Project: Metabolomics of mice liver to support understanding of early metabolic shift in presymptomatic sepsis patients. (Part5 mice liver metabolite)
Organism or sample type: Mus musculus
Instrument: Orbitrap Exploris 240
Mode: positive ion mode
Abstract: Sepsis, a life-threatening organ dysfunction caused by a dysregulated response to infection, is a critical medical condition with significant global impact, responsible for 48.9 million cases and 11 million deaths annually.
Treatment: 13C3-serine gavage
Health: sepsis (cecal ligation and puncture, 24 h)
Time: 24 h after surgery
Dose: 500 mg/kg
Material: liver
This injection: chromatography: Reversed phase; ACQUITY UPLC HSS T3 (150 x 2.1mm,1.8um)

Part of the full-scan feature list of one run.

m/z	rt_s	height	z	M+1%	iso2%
749.613	555	1.9e5	-	-	-
788.260	555	9.3e5	1	44	-
834.392	555	8.5e5	1	31	-
709.134	555	8.5e5	-	-	-
834.628	555	5.9e5	-	-	-
886.417	555	5.8e5	-	-	-
675.511	555	5.6e5	-	-	-
886.167	555	4.9e5	-	-	-
746.294	555	4.1e5	-	-	-
711.833	555	3.9e5	-	-	-
745.404	555	3.9e5	-	-	-
791.146	555	3.8e5	-	-	-
791.033	555	3.8e5	-	-	-
787.091	555	3.5e5	-	-	-
945.643	555	3.5e5	-	-	-
749.347	555	3.5e5	-	-	-
747.928	555	3.1e5	-	-	-
372.347	555	2.9e5	-	-	-
750.609	555	2.7e5	-	-	-
676.459	555	2.4e5	-	-	-
946.842	555	1.9e5	-	-	-
788.038	556	1.1e6	-	-	-
746.458	556	1.0e6	-	-	-
834.156	556	9.9e5	-	-	-
709.385	556	9.6e5	-	-	-
746.404	556	8.3e5	-	-	-
746.351	556	8.2e5	-	-	-
788.205	556	7.9e5	1	54	-
945.308	556	5.5e5	-	-	-
945.376	556	4.6e5	-	-	-
709.535	556	4.5e5	-	-	-
318.245	556	4.3e5	-	-	-
710.534	556	4.1e5	-	-	-
323.200	556	3.7e5	-	-	-
749.401	556	3.6e5	-	-	-
306.264	556	3.6e5	-	-	-
790.923	556	3.4e5	-	-	-
415.210	556	3.1e5	-	-	-
835.274	556	3.1e5	-	-	-
301.218	556	3.0e5	-	-	-
